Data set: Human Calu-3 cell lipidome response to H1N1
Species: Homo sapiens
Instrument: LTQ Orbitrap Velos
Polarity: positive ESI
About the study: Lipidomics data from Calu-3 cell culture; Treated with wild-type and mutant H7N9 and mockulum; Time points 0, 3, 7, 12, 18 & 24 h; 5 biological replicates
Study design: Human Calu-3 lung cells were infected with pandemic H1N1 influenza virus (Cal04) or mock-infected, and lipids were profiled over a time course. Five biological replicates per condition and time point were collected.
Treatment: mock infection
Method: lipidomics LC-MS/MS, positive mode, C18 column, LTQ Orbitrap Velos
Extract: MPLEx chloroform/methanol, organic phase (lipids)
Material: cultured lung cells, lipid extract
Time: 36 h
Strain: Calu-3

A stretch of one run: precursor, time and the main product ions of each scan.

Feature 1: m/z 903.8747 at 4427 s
535.610[10]
537.833[5]
551.621[6]
619.651[9]
647.675[100]
676.005[5]
703.971[4]
769.749[5]
844.811[6]
859.378[5]
868.269[6]
886.211[10]
886.976[4]
894.763[7]

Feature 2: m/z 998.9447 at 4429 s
647.700[18]
699.800[11]
740.843[13]
741.897[16]
939.112[11]
952.113[28]
953.136[30]
954.157[23]
963.918[18]
966.174[23]
967.184[23]
980.212[24]
981.107[40]
982.026[100]

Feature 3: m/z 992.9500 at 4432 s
577.626[31]
578.588[90]
579.608[63]
606.616[37]
607.702[24]
664.709[13]
690.768[30]
691.755[54]
692.763[92]
693.716[100]
717.804[15]
718.778[60]
719.740[74]
976.019[21]

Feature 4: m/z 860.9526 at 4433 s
179.212[3]
184.073[100]
185.077[13]
186.077[10]
236.899[3]
266.986[3]
393.129[3]
479.314[3]
535.624[3]
622.930[3]
694.843[3]
765.624[3]
816.778[3]
860.960[12]

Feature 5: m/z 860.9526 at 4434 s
184.059[11]
185.101[5]
580.602[3]
684.910[3]
712.381[4]
798.533[3]
800.800[4]
802.657[4]
818.538[3]
825.177[5]
825.910[4]
842.852[24]
843.831[20]
860.952[100]

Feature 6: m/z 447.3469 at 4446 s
85.105[12]
99.100[9]
141.083[67]
149.043[4]
289.158[100]
307.156[36]
387.347[3]
429.235[9]
430.437[3]
431.255[3]

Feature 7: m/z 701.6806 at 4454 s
191.135[25]
219.210[23]
289.270[46]
293.291[24]
307.347[69]
345.401[24]
349.405[42]
377.443[39]
617.438[24]
641.470[31]
645.228[24]
683.697[100]
684.639[36]
686.870[32]

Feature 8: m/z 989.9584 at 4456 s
578.698[30]
604.649[23]
662.776[31]
688.778[23]
689.845[24]
715.674[24]
717.095[33]
718.854[29]
911.586[21]
929.808[28]
953.339[69]
955.075[25]
971.755[97]
972.956[100]

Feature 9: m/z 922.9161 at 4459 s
394.660[14]
505.434[19]
669.528[21]
723.664[26]
739.863[20]
863.166[19]
864.224[18]
882.071[100]
882.843[20]
894.533[14]
895.297[19]
905.100[39]
905.978[41]
908.951[24]

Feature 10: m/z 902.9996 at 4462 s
603.680[100]
605.612[4]
620.865[6]
645.794[6]
768.283[6]
843.739[25]
844.449[8]
858.228[5]
867.353[5]
868.008[12]
882.169[4]
884.359[12]
885.273[17]
886.000[34]

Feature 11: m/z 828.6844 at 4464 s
184.028[100]
185.072[2]
546.659[2]
560.547[4]
588.688[4]
604.824[2]
716.775[2]
769.490[5]
772.900[3]
794.264[3]
796.929[3]
798.118[3]
810.813[16]
811.712[8]

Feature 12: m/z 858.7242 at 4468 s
184.005[100]
185.063[17]
186.149[9]
599.687[3]
642.510[4]
786.853[4]
792.481[3]
815.037[3]
816.615[5]
826.163[9]
840.156[10]
841.163[29]
841.987[8]
842.990[4]

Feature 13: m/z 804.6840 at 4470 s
183.968[100]
184.927[2]
186.073[3]
530.605[2]
591.527[6]
621.801[2]
663.541[5]
664.695[4]
786.711[12]
787.680[9]

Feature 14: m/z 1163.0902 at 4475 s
546.544[44]
564.844[44]
685.783[39]
862.024[80]
1044.073[48]
1116.342[100]
1120.143[45]
1121.278[57]
1122.332[56]
1127.317[41]
1128.073[69]
1144.491[46]
1145.328[100]
1150.249[44]

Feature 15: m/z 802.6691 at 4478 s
184.019[100]
743.115[2]
784.895[5]
785.601[4]

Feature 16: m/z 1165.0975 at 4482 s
428.108[17]
715.883[19]
847.820[23]
863.740[32]
890.908[39]
892.039[36]
972.834[23]
1104.934[21]
1121.246[17]
1128.434[19]
1129.334[20]
1146.610[100]
1147.448[91]
1148.696[41]

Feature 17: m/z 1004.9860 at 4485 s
592.649[11]
620.923[10]
621.797[9]
649.879[11]
676.817[11]
704.744[16]
705.869[45]
730.758[18]
731.785[29]
966.260[35]
967.206[29]
986.091[10]
986.995[28]
988.127[100]

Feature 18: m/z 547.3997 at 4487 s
305.107[100]
323.203[20]
361.256[2]
417.287[9]
434.213[4]
435.280[52]
435.924[2]
487.331[6]
489.374[5]
511.459[3]
529.499[23]
530.431[53]
537.788[2]
538.812[2]

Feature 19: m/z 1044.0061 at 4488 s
319.120[34]
389.042[28]
389.996[76]
618.313[52]
805.511[34]
925.136[55]
969.667[28]
994.876[29]
1000.976[45]
1008.068[45]
1009.204[100]
1010.333[32]
1023.345[28]
1025.757[67]

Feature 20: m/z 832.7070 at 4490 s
183.980[100]
185.059[26]
186.084[12]
355.135[8]
561.542[5]
577.615[3]
720.974[5]
772.764[7]
794.929[6]
806.810[5]
812.104[5]
814.721[16]
815.638[20]
823.474[4]

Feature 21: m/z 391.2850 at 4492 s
71.077[7]
113.100[26]
148.978[77]
166.965[16]
261.024[20]
279.137[100]
373.205[4]

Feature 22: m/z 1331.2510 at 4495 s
449.513[14]
613.754[15]
894.821[13]
927.893[12]
1023.236[22]
1065.229[18]
1097.285[15]
1226.227[12]
1271.448[12]
1288.626[17]
1289.554[18]
1313.651[17]
1314.379[36]
1315.467[100]

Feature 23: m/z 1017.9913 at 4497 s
426.065[13]
453.095[11]
603.626[12]
662.800[12]
717.662[19]
744.745[12]
957.284[32]
958.272[36]
959.226[18]
969.494[14]
981.281[32]
986.659[12]
999.947[100]
1001.108[63]

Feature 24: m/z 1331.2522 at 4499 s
319.340[13]
611.781[14]
613.566[12]
770.870[12]
1054.296[17]
1061.094[16]
1164.440[21]
1172.743[12]
1219.365[35]
1271.183[36]
1289.377[21]
1309.363[18]
1312.949[81]
1314.195[100]

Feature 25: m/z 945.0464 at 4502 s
629.550[12]
673.976[10]
689.688[10]
863.883[9]
885.395[20]
899.621[16]
903.004[11]
908.553[11]
911.215[14]
913.145[12]
926.101[9]
927.125[67]
927.939[100]
935.447[22]

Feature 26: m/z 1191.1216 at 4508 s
890.028[80]
917.986[83]
1061.967[28]
1110.986[41]
1130.905[26]
1131.521[26]
1135.408[31]
1145.228[32]
1148.392[61]
1149.237[100]
1150.246[34]
1160.965[30]
1173.250[48]
1174.390[50]

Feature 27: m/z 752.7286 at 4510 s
91.054[50]
93.070[52]
95.086[57]
109.101[52]
121.101[37]
133.086[68]
133.101[38]
135.079[76]
184.071[35]
233.189[58]
277.216[41]
316.903[57]
352.427[36]
400.996[100]

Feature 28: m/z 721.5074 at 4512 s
183.947[100]
185.147[4]
537.564[5]
593.551[8]
595.466[13]
603.454[5]
661.363[11]
663.395[5]
665.701[5]
678.470[5]
689.813[7]
702.629[22]
703.563[48]
704.756[12]

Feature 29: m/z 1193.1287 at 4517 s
638.761[41]
656.725[35]
1133.135[79]
1135.179[59]
1136.225[59]
1139.034[36]
1147.833[33]
1148.531[27]
1162.473[39]
1163.651[52]
1165.160[53]
1171.911[37]
1174.304[51]
1175.189[100]

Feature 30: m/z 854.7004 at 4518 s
184.021[100]
392.417[5]
614.586[5]
670.827[4]
742.309[5]
742.954[4]
794.632[15]
795.772[42]
819.641[5]
821.203[6]
832.911[4]
835.798[7]
836.865[15]
837.746[36]

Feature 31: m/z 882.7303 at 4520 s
184.011[100]
534.442[6]
580.365[9]
599.720[10]
600.666[8]
754.123[6]
770.921[9]
822.516[9]
823.141[6]
823.793[15]
851.911[13]
864.755[16]
865.572[7]
873.423[6]

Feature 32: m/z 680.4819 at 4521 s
413.378[10]
441.483[10]
486.025[11]
548.742[9]
577.691[10]
620.379[27]
621.738[26]
623.863[36]
624.575[42]
636.537[10]
638.553[9]
645.176[19]
662.409[82]
663.488[100]

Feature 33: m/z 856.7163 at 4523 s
183.989[100]
592.558[2]
838.836[2]

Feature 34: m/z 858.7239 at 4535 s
184.105[100]
184.966[26]
186.108[4]
298.263[2]
594.604[3]
676.052[4]
746.879[4]
798.316[4]
822.022[2]
827.002[3]
840.759[19]
841.603[18]
844.102[3]

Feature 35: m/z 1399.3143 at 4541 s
664.692[23]
821.862[23]
844.795[20]
1128.963[23]
1173.217[26]
1330.281[25]
1334.496[35]
1340.216[47]
1341.707[19]
1367.333[19]
1369.957[36]
1378.254[44]
1382.686[41]
1383.580[100]

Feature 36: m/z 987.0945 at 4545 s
388.114[9]
425.165[10]
603.734[32]
661.578[9]
687.744[66]
824.928[9]
928.710[12]
943.774[13]
944.921[9]
967.246[9]
967.999[16]
969.118[40]
969.997[82]
987.097[100]

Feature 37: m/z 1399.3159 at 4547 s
580.104[41]
694.786[51]
890.518[58]
932.273[56]
1187.566[60]
1247.281[100]
1284.570[70]
1318.137[65]
1343.618[70]
1345.218[60]
1353.652[62]
1357.703[60]
1381.646[55]
1382.506[44]

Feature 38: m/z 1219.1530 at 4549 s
571.187[12]
782.728[23]
852.817[36]
918.011[100]
919.205[15]
980.779[16]
1148.463[13]
1176.554[42]
1184.182[12]
1190.225[22]
1199.102[13]
1201.611[34]
1202.544[13]
1210.045[18]

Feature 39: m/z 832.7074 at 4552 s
183.987[100]
185.104[21]
186.097[11]
281.097[6]
355.286[11]
503.157[5]
745.607[3]
772.628[4]
791.610[4]
796.535[4]
800.393[6]
802.850[4]
814.913[14]
815.828[6]

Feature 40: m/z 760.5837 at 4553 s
183.973[100]
281.019[7]
282.053[4]
431.124[6]
503.140[7]
504.237[4]
505.200[8]
547.442[13]
619.757[5]
700.516[6]
702.512[5]
725.014[4]
742.693[18]
743.585[17]

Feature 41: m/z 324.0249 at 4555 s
217.263[2]
263.978[100]
265.010[39]
266.189[4]
281.269[4]
282.093[6]
305.300[12]
306.225[29]
307.240[8]

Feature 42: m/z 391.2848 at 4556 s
113.069[25]
148.995[75]
166.999[19]
261.138[18]
279.112[100]
373.302[5]

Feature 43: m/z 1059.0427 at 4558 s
862.655[24]
965.891[19]
989.077[23]
999.628[33]
1008.242[100]
1009.257[98]
1010.101[30]
1015.394[19]
1022.318[31]
1024.128[20]
1026.995[18]
1030.984[21]
1041.121[47]
1042.099[26]

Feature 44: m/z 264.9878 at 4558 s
221.992[8]
222.976[100]
223.978[45]
224.979[16]
241.987[4]
247.972[4]
264.987[43]

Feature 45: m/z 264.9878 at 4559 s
151.050[6]
155.051[8]
163.070[5]
165.205[5]
191.103[6]
205.063[12]
207.197[6]
219.134[12]
223.132[15]
229.265[11]
237.151[7]
246.165[20]
247.216[100]
248.200[9]

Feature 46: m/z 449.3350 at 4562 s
141.090[16]
142.178[11]
289.162[14]
290.229[8]
291.209[19]
346.955[13]
361.328[7]
389.155[28]
390.804[11]
406.247[10]
413.438[8]
431.343[100]
432.328[34]
440.796[8]

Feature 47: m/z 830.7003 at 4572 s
183.998[100]
184.892[2]

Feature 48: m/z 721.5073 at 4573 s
184.035[100]
185.028[14]
593.634[4]
595.614[8]
623.599[5]
661.383[13]
677.319[4]
679.562[5]
686.345[4]
689.332[6]
691.899[4]
702.835[8]
703.534[26]
704.573[11]

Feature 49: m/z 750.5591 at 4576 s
184.073[100]
185.077[19]
186.078[8]
361.276[5]
387.288[5]
398.995[4]
399.996[6]
400.997[11]
667.264[2]

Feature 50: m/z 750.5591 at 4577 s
184.060[100]
185.084[23]
364.325[27]
387.251[10]
390.325[33]
508.147[10]
561.609[11]
690.510[25]
691.826[39]
692.789[16]
714.501[14]
731.905[20]
732.710[86]
733.660[18]

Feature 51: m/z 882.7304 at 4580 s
183.998[100]
392.390[7]
599.649[12]
614.815[6]
626.593[8]
699.991[4]
770.719[11]
796.970[7]
822.763[5]
823.694[12]
851.306[5]
861.126[6]
864.736[21]
865.420[8]

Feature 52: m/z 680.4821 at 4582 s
492.395[7]
506.492[6]
552.565[8]
553.435[6]
580.092[6]
603.344[12]
620.268[15]
622.331[14]
623.784[19]
624.535[39]
645.457[17]
652.939[6]
662.495[100]
663.511[64]

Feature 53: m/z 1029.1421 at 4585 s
426.064[33]
881.902[19]
894.887[24]
926.345[20]
947.954[20]
968.824[26]
970.995[19]
985.527[42]
994.239[30]
1000.191[25]
1009.411[25]
1010.552[47]
1011.606[100]
1012.241[82]

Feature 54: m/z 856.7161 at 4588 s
184.001[100]
592.541[3]
839.304[3]

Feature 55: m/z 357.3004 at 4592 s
115.058[19]
133.105[9]
224.983[10]
227.210[8]
245.183[56]
265.214[13]
267.143[15]
269.103[13]
297.255[24]
299.110[16]
315.221[19]
321.364[8]
339.291[100]
340.163[47]

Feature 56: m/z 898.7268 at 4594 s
184.012[47]
393.356[5]
464.401[5]
599.623[39]
601.581[23]
755.510[5]
827.931[5]
836.847[6]
838.799[7]
864.998[6]
880.239[12]
881.140[37]
881.782[100]
889.786[7]

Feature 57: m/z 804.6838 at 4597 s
184.022[100]
185.062[9]
547.853[2]
591.521[7]
747.078[2]
780.068[2]
786.806[10]
787.620[3]

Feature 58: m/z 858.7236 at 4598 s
183.987[100]
185.017[25]
186.021[6]
589.501[2]
724.592[2]
784.784[3]
798.737[5]
822.726[3]
826.685[3]
840.725[23]
841.668[28]
849.850[2]

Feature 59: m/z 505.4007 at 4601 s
411.428[6]
417.344[9]
418.361[5]
420.415[6]
443.155[5]
445.340[33]
446.251[9]
447.443[20]
469.473[7]
473.276[6]
487.425[100]
488.358[50]
489.318[7]
496.780[34]

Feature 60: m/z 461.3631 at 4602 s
141.058[17]
289.145[45]
303.268[34]
307.253[23]
321.258[14]
343.268[13]
401.385[36]
403.273[35]
425.282[15]
443.323[100]
444.288[45]
452.306[12]
453.268[10]
459.230[10]
